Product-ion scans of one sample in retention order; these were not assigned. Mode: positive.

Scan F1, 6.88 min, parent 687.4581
> 587.3655 999
> 588.3710 461
> 421.2514 420
> 364.3163 236
> 687.4575 201
> 400.2914 167
> 261.1063 153
> 685.4441 138
> 685.5325 124
> 685.5872 121

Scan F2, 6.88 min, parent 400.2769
> 400.2769 999
> 100.0846 107
> 109.0353 87
> 97.0358 50
> 123.0162 47
> 105.0400 46
> 109.0718 40
> 200.1486 38
> 327.1674 27
> 397.4153 27

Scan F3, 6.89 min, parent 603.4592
> 235.1148 999
> 207.0822 764
> 603.4611 561
> 309.1902 483
> 317.2353 460
> 333.2316 346
> 291.1816 290
> 601.4694 239
> 600.5697 221
> 529.3843 211

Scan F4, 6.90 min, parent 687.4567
> 587.3661 999
> 588.3704 398
> 421.2495 303
> 364.3129 301
> 261.1091 241
> 685.4379 198
> 685.5431 192
> 400.2928 187
> 380.2091 169
> 432.2681 143

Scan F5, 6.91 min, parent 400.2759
> 400.2758 999
> 109.0368 227
> 100.0826 161
> 97.0353 129
> 364.3108 57
> 69.0345 56
> 397.3418 56
> 105.0395 48
> 398.3412 43
> 398.2718 35

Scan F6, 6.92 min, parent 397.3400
> 312.3164 999
> 313.3198 452
> 109.0371 335
> 97.0354 280
> 395.4017 248
> 397.3415 244
> 394.3986 168
> 69.0348 113
> 395.3376 105
> 314.3213 94

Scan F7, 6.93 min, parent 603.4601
> 603.4564 999
> 207.0814 969
> 235.1158 564
> 309.1926 441
> 291.1821 345
> 273.1344 320
> 333.2286 301
> 601.4492 286
> 317.2309 264
> 601.4844 263

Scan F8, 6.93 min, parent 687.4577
> 587.3660 999
> 588.3683 377
> 687.4587 318
> 364.3108 272
> 685.5281 270
> 421.2489 261
> 685.4501 230
> 380.2072 216
> 400.2945 180
> 684.5352 153

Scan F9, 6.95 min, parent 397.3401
> 312.3156 999
> 313.3189 648
> 109.0367 390
> 97.0353 390
> 394.3959 197
> 395.4021 191
> 397.3381 183
> 83.0538 90
> 69.0371 71
> 123.0537 54

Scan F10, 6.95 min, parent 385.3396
> 109.0369 999
> 97.0351 673
> 385.3382 461
> 383.3996 135
> 123.0545 123
> 367.3297 109
> 159.0973 78
> 135.0936 78
> 173.1126 77
> 107.0575 71

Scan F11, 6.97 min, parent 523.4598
> 523.4600 999
> 521.4796 177
> 105.0416 72
> 200.1113 72
> 232.1068 64
> 255.1691 62
> 249.0972 50
> 96.0384 42
> 521.3774 40
> 241.1518 39

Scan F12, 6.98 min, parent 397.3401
> 312.3157 999
> 313.3193 501
> 109.0371 351
> 97.0351 250
> 394.3983 184
> 395.3996 161
> 397.3386 150
> 69.0355 92
> 83.0543 64
> 314.3228 52

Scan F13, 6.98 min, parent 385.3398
> 109.0368 999
> 97.0353 594
> 385.3393 450
> 123.0539 204
> 367.3273 131
> 110.0408 82
> 95.0561 80
> 147.0928 73
> 159.0944 73
> 163.0906 67

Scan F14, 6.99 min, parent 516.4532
> 516.4530 999
> 514.4373 394
> 514.5341 75
> 200.1245 45
> 212.1297 45
> 135.0923 39
> 163.0905 31
> 109.0745 26
> 239.0729 22
> 513.3711 20

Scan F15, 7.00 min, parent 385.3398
> 109.0369 999
> 97.0352 588
> 385.3393 380
> 123.0540 199
> 367.3278 115
> 110.0400 85
> 95.0558 80
> 159.0949 65
> 133.0767 62
> 163.0905 60

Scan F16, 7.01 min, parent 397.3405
> 312.3159 999
> 109.0369 533
> 313.3193 487
> 97.0350 358
> 397.3397 286
> 395.4005 184
> 394.3974 150
> 69.0357 112
> 83.0541 78
> 314.3217 57

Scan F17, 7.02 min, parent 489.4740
> 489.4754 999
> 198.1195 175
> 166.1261 137
> 207.1680 91
> 151.1010 85
> 110.0561 72
> 487.3801 53
> 221.1844 50
> 167.1301 40
> 419.3905 36

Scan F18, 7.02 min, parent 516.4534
> 516.4534 999
> 514.4389 366
> 514.5312 89
> 200.1275 42
> 135.0925 41
> 212.1265 40
> 163.0910 32
> 105.0424 26
> 109.0744 24
> 239.0739 24

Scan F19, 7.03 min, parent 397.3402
> 312.3163 999
> 313.3188 504
> 109.0371 400
> 97.0352 297
> 395.4021 207
> 397.3403 203
> 394.3976 173
> 69.0360 92
> 83.0534 80
> 314.3223 63

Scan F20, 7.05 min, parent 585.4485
> 291.1813 999
> 292.1852 232
> 287.2256 225
> 585.4545 140
> 173.1117 128
> 293.1958 118
> 105.0410 74
> 191.1242 71
> 582.4664 67
> 163.1256 64

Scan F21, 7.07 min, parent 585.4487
> 291.1819 999
> 287.2249 254
> 585.4503 224
> 292.1860 159
> 105.0418 87
> 293.1956 73
> 583.4757 60
> 165.1063 59
> 173.1115 58
> 319.2172 55

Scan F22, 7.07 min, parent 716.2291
> 355.0616 999
> 237.0641 903
> 359.0210 580
> 299.0493 545
> 356.0625 422
> 429.0837 406
> 284.9987 312
> 223.0486 247
> 238.0639 245
> 371.0916 243

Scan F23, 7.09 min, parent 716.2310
> 355.0615 999
> 237.0643 827
> 359.0211 657
> 299.0518 438
> 429.0829 333
> 356.0627 314
> 371.0919 290
> 284.9980 281
> 238.0659 261
> 357.0603 223

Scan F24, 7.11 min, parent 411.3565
> 109.0368 999
> 97.0352 658
> 411.3552 274
> 123.0545 112
> 147.0925 100
> 109.0743 98
> 95.0564 85
> 161.1110 80
> 135.0919 80
> 81.0371 77

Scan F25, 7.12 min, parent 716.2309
> 355.0615 999
> 237.0634 818
> 359.0192 573
> 299.0504 462
> 356.0615 313
> 429.0814 308
> 371.0949 246
> 284.9979 226
> 357.0594 218
> 223.0485 217

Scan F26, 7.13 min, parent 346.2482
> 346.2472 999
> 149.0072 92
> 231.1032 71
> 150.0168 71
> 111.0531 67
> 105.0431 60
> 197.0585 55

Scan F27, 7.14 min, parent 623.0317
> 540.0037 999
> 623.0316 996
> 477.9858 386
> 558.0147 285
> 475.9905 237
> 393.9648 234
> 455.9828 186
> 415.9668 158
> 413.9702 134
> 331.9440 132

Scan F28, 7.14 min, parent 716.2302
> 355.0607 999
> 237.0643 804
> 359.0231 466
> 497.2750 337
> 299.0515 310
> 429.0841 260
> 356.0623 252
> 714.6432 249
> 713.5644 237
> 284.9986 206

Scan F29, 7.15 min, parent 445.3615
> 445.3592 999
> 385.3391 315
> 105.0415 192
> 109.0362 150
> 443.3351 125
> 443.2867 124
> 97.0361 80
> 122.0691 74
> 442.3987 71
> 443.3997 67

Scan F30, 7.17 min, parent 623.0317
> 623.0315 999
> 540.0042 858
> 477.9859 343
> 558.0153 298
> 393.9634 201
> 475.9896 179
> 455.9842 169
> 415.9664 125
> 413.9703 124
> 541.0076 102

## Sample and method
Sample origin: Moorena bouillonii
Mass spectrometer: impact HD
Material: cyanobacterial biomass
Extract: dichloromethane-methanol (2:1)
Shrimp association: shrimp
Setting: Guam
Latitude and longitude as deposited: 13.32 N, 144.65 E
Dataset: Moorena bouillonii extracts
Tags: Cyanobacterium, Moorena bouillonii
